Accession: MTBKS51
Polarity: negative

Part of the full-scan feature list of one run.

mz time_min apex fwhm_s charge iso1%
475.637 5.99 7.6e1 5 - -
479.113 6.00 3.7e2 8 - -
480.106 6.00 1.8e2 7 1 21
556.065 6.00 1.1e2 6 - -
577.019 6.00 8.6e1 5 - -
547.039 6.00 8.2e1 8 - -
954.219 6.00 8.1e1 4 1 90
576.023 6.01 1.3e2 7 - -
494.103 6.02 2.3e2 7 - -
430.121 6.04 8.3e1 8 - -
492.099 6.05 1.2e3 9 1 23
591.170 6.05 1.2e2 6 - -
591.165 6.19 1.2e2 5 - -
591.175 6.22 1.1e2 12 1 41
640.109 6.33 7.4e1 8 - -
623.196 6.49 1.4e2 8 - -
601.268 6.68 1.8e2 4 1 36
444.132 6.68 9.1e1 3 - -
645.253 6.69 2.3e2 7 1 41
601.263 6.69 1.4e2 9 1 45
583.255 6.69 7.8e1 10 1 35
444.137 6.78 1.6e2 10 - -
479.249 6.87 9.8e1 7 - -
530.086 8.94 1.7e2 20 1 28
197.808 9.88 8.0e1 36 - -
197.808 10.53 9.3e1 18 - -
195.809 10.65 7.6e1 5 - -
197.808 10.77 8.9e1 28 - -
170.835 10.79 7.4e1 19 - -
197.807 11.34 9.6e1 17 - -
197.810 11.44 7.6e1 6 - -
265.150 11.56 7.2e1 5 - -
265.147 11.64 7.3e1 18 - -
197.808 11.68 7.9e1 41 - -
170.836 11.94 8.5e1 6 - -
170.833 12.03 8.3e1 57 - -
172.832 12.07 7.4e1 33 - -
170.834 12.52 8.7e1 21 - -
172.833 12.76 7.6e1 9 - -
485.284 13.01 9.3e1 39 - -
172.831 13.12 8.7e1 76 - -
263.164 13.23 1.1e2 8 - -
485.280 13.24 8.4e1 25 - -
170.832 13.50 1.1e2 5 1 7
168.837 13.52 8.4e1 61 - -
170.834 13.94 1.3e2 106 - -
405.264 14.05 7.6e1 7 - -
172.832 14.12 1.1e2 51 - -
405.270 14.17 7.3e1 19 1 32
405.267 14.38 7.8e1 13 - -
168.837 14.43 8.3e1 86 - -
405.271 14.50 8.4e1 26 - -
170.834 14.54 1.1e2 37 - -
655.422 14.63 1.3e2 9 - -
172.832 14.76 1.0e2 33 - -
395.257 15.23 1.3e2 8 - -
116.925 15.27 3.0e2 93 - -
263.164 15.37 7.9e1 7 - -
479.371 15.40 7.7e1 11 1 29
627.439 15.50 1.2e2 7 - -
405.268 15.55 1.4e2 28 - -
887.687 15.57 9.1e1 28 1 61
381.277 15.65 1.1e2 5 1 30
263.163 15.66 7.8e1 12 - -
492.109 15.67 7.9e1 18 - -
494.106 15.81 1.1e2 23 - -
492.105 15.84 1.1e2 15 - -
197.809 15.85 1.0e2 13 - -
409.268 15.85 8.0e1 4 - -
134.891 15.86 1.1e2 5 1 14
902.676 15.86 1.8e2 16 1 60
888.697 15.86 7.5e1 9 - -
467.314 15.95 4.8e2 7 1 32
263.162 15.95 9.5e1 6 - -
453.333 15.95 9.3e1 7 - -
263.166 16.01 8.6e1 9 1 23
888.685 16.02 8.3e1 11 - -
685.502 16.03 8.8e1 10 - -
683.523 16.04 2.8e2 10 - -
409.276 16.04 8.2e1 5 1 34
655.506 16.05 1.9e2 14 - -
887.694 16.06 1.1e2 7 - -
656.510 16.08 1.0e2 10 - -
845.601 16.14 7.2e1 5 1 57
888.689 16.17 8.5e1 12 - -
481.332 16.20 1.6e2 8 1 35
465.335 16.21 8.1e1 7 1 37
160.842 16.22 1.6e2 55 - -
195.811 16.22 1.5e2 58 - -
199.808 16.23 1.1e2 5 - -
683.502 16.24 1.3e3 14 1 47
808.377 16.24 1.6e2 9 1 50
845.612 16.24 8.8e1 22 1 62
467.325 16.24 8.2e1 7 - -
627.443 16.25 7.4e1 9 - -
197.807 16.27 1.7e2 26 - -
263.164 16.27 1.0e2 14 - -
808.369 16.28 1.4e2 9 - -
574.436 16.29 2.0e2 17 - -
162.839 16.31 1.5e2 57 - -
199.805 16.31 9.4e1 10 - -
572.424 16.33 2.1e3 18 1 41
495.340 16.34 1.4e2 4 - -
219.846 16.35 7.6e1 18 - -
405.267 16.35 1.8e2 49 - -
197.807 16.38 1.8e2 78 - -
669.515 16.38 9.4e1 11 - -
929.707 16.39 7.2e1 11 - -
915.685 16.40 1.2e2 14 - -
481.330 16.40 9.3e1 13 - -
423.326 16.43 1.6e2 5 1 35
713.483 16.44 1.2e2 17 1 59
495.309 16.45 7.2e2 5 1 39
915.675 16.45 1.2e2 4 - -
711.498 16.48 1.5e2 11 - -
655.496 16.49 7.6e1 5 - -
697.507 16.50 7.3e1 10 - -
613.461 16.51 1.3e2 10 - -
712.494 16.51 8.4e1 3 - -
523.343 16.53 2.5e2 5 1 31
509.339 16.53 1.1e2 6 - -
199.805 16.53 9.9e1 14 - -
405.267 16.54 1.7e2 23 - -
929.703 16.54 9.3e1 5 - -
263.164 16.57 1.1e2 17 - -
451.314 16.58 1.8e3 4 - -
452.323 16.58 5.8e2 4 1 23
873.671 16.59 9.8e1 21 - -
467.345 16.61 2.4e2 3 1 33
930.709 16.63 7.2e1 5 - -
467.335 16.66 1.1e2 5 - -
669.507 16.67 1.4e2 7 - -
873.671 16.68 1.0e2 8 - -
685.502 16.70 9.5e1 10 - -
495.318 16.76 1.2e2 13 - -
713.498 16.77 9.2e1 4 - -
916.679 16.78 1.4e2 25 - -
671.505 16.78 1.2e2 15 1 47
699.507 16.79 8.7e1 8 - -
685.504 16.80 9.0e1 9 - -
698.504 16.82 1.2e2 10 - -
930.705 16.83 1.1e2 9 - -
697.511 16.84 2.3e2 10 - -
405.267 16.84 1.5e2 37 1 29
713.504 16.84 9.2e1 11 - -
887.682 16.85 2.3e2 34 1 65
929.701 16.85 1.5e2 22 1 66
931.682 16.85 8.2e1 15 1 53
815.597 16.85 7.7e1 18 1 73
918.682 16.85 7.7e1 22 1 73
467.332 16.86 1.3e2 2 1 32
991.739 16.86 7.9e1 8 - -
831.598 16.87 8.7e1 13 1 47
481.345 16.88 1.3e2 4 - -
670.517 16.88 1.2e2 7 - -
873.664 16.88 9.0e1 8 - -
685.491 16.88 8.6e1 6 - -
1035.759 16.89 7.4e1 9 - -
197.810 16.90 1.1e2 4 - -
452.321 16.90 7.9e1 3 - -
437.337 16.90 1.0e3 4 1 34
899.665 16.90 7.3e1 11 - -
577.442 16.93 8.9e1 6 1 47
452.334 16.93 7.4e1 6 - -
991.736 16.95 8.3e1 5 - -
859.597 16.96 9.4e1 8 - -
791.506 16.98 7.9e1 3 - -
495.340 17.02 3.6e2 6 1 38
930.704 17.03 9.1e1 5 - -
465.325 17.05 2.7e3 3 - -
466.336 17.05 1.1e3 4 1 27
888.682 17.06 1.3e2 19 - -
452.408 17.06 1.3e2 4 - -
699.497 17.06 3.8e2 10 1 53
697.511 17.06 3.5e2 9 1 54
1035.766 17.06 9.5e1 14 - -
480.320 17.08 2.9e2 3 - -
929.695 17.08 1.3e2 12 - -
451.332 17.09 1.6e2 5 - -
859.612 17.09 7.2e1 8 - -
1063.774 17.12 5.0e2 42 - -
481.328 17.12 9.0e2 6 1 36
115.916 17.14 4.3e2 149 - -
1064.777 17.14 3.7e2 45 1 49
100.931 17.14 2.6e2 121 - -
573.427 17.17 7.8e1 3 - -
451.347 17.18 1.1e3 3 - -
452.357 17.18 3.8e2 3 1 24
527.443 17.18 3.8e2 10 1 40
671.512 17.18 1.3e2 4 - -
899.655 17.18 8.2e1 6 - -
713.504 17.18 7.5e1 7 - -
931.682 17.19 7.9e1 12 - -
918.679 17.20 8.2e1 12 - -
495.336 17.21 1.0e2 3 - -
669.518 17.23 1.4e3 6 1 47
685.508 17.23 7.5e1 3 - -
200.856 17.23 8.4e1 11 - -
903.683 17.24 1.2e2 7 - -
480.343 17.24 1.0e2 4 - -
846.616 17.27 7.2e1 14 - -
845.608 17.30 1.1e2 13 - -
263.164 17.30 8.1e1 12 1 21
200.857 17.30 7.6e1 12 - -
829.621 17.30 7.5e1 11 - -
913.676 17.30 7.5e1 13 - -
405.264 17.31 1.1e2 7 - -
993.755 17.31 7.4e1 24 - -
900.656 17.32 7.7e1 5 - -
451.337 17.35 1.9e2 26 - -
697.512 17.36 4.8e2 8 1 56
992.753 17.36 1.6e2 34 - -
1035.762 17.36 9.9e1 15 - -
495.323 17.38 8.8e1 9 - -
991.750 17.39 1.9e2 31 - -
871.653 17.39 1.3e2 8 - -
889.675 17.39 1.2e2 16 - -
900.661 17.39 1.1e2 14 - -
199.805 17.39 8.2e1 29 - -
931.693 17.39 7.9e1 6 - -
1036.769 17.39 7.7e1 7 1 54
1077.787 17.39 2.5e2 50 1 78
467.316 17.39 2.1e2 7 1 31
641.483 17.39 1.3e2 6 - -
466.336 17.39 9.3e1 6 - -
781.620 17.39 7.6e1 9 1 64
899.661 17.41 1.4e2 9 - -
915.668 17.42 6.4e2 17 1 70
481.326 17.42 1.3e2 8 - -
1079.796 17.42 1.1e2 16 1 39
479.326 17.42 8.7e1 7 - -
162.840 17.43 8.8e1 6 - -
943.689 17.43 7.5e1 12 - -
885.672 17.44 5.2e2 13 1 68
135.894 17.44 7.4e1 14 - -
873.661 17.48 9.9e1 14 - -
699.508 17.48 8.7e1 10 1 58
931.678 17.48 8.4e1 13 - -
929.697 17.50 1.9e2 25 - -
160.841 17.50 1.1e2 13 - -
684.512 17.50 1.1e2 40 - -
195.810 17.50 1.1e2 35 - -
713.511 17.50 7.4e1 7 - -
465.351 17.52 3.2e2 3 - -
871.658 17.52 1.5e2 22 1 66
930.694 17.54 1.2e2 9 - -
699.496 17.54 8.9e1 5 - -
901.676 17.55 4.2e2 119 - -
713.506 17.55 7.7e1 14 - -
467.323 17.56 7.3e1 3 1 47
669.488 17.57 9.4e2 5 1 50
873.668 17.57 7.9e1 7 1 63
685.515 17.60 3.0e2 7 1 51
223.802 17.61 9.6e1 5 - -
529.424 17.61 2.5e2 6 1 38
134.862 17.61 2.2e2 7 - -
132.867 17.61 1.9e2 14 - -
929.700 17.61 1.6e2 5 - -
123.902 17.61 1.0e2 4 - -
136.861 17.61 8.3e1 9 - -
125.900 17.61 7.4e1 5 - -
873.653 17.64 7.2e1 4 - -
930.711 17.66 9.9e1 8 - -
700.503 17.67 8.1e1 5 - -
697.479 17.68 1.7e3 5 1 51
136.890 17.68 2.2e2 47 - -
719.463 17.68 1.0e2 5 - -
719.474 17.69 1.1e2 5 - -
573.435 17.70 1.2e2 30 - -
899.663 17.70 7.8e1 8 - -
931.695 17.72 7.3e1 10 - -
613.421 17.74 1.2e2 6 1 57
134.889 17.75 4.6e2 50 1 18
873.661 17.75 7.6e1 3 - -
1035.782 17.75 7.3e1 3 - -
1063.765 17.76 1.4e2 6 - -
1079.800 17.76 9.1e1 8 - -
1035.763 17.76 7.7e1 12 - -
263.165 17.76 7.4e1 4 - -
977.698 17.77 1.4e2 15 1 73
930.724 17.77 8.5e1 3 - -
887.685 17.78 5.6e2 10 1 64
902.681 17.78 2.9e2 115 - -
451.334 17.78 1.1e2 6 - -
326.752 17.82 1.1e3 2 - -
184.857 17.82 6.4e2 2 - -
330.751 17.82 5.3e2 2 - -
137.874 17.82 1.3e2 2 - -
324.756 17.83 1.0e3 3 - -
174.826 17.83 6.5e2 2 - -
176.828 17.83 2.2e2 3 - -
171.835 17.83 1.2e2 4 - -
127.870 17.84 1.4e2 8 - -
141.868 17.84 9.4e1 3 - -
115.919 17.84 8.9e1 2 - -
201.802 17.85 2.9e2 4 - -
195.797 17.86 1.1e3 2 - -
160.830 17.86 1.0e3 2 - -
164.832 17.86 5.4e2 4 - -
158.846 17.86 1.8e2 3 - -
193.816 17.86 1.6e2 3 - -
166.834 17.86 9.8e1 4 - -
161.848 17.86 8.6e1 5 - -
198.812 17.86 7.7e1 4 - -
267.740 17.87 8.5e1 4 - -
269.740 17.88 9.7e1 3 - -
126.881 17.92 1.1e2 9 - -
297.828 17.94 7.8e1 8 - -
136.872 17.95 7.4e1 8 - -
146.937 17.99 8.9e1 18 - -
180.898 17.99 7.6e1 9 - -
173.869 18.00 7.3e1 18 - -
307.855 18.02 9.0e1 11 - -
102.948 18.03 1.2e2 22 - -
217.862 18.03 7.3e1 18 - -
190.927 18.05 9.3e1 18 - -
570.703 18.05 7.8e1 6 - -
263.864 18.06 9.8e1 19 - -
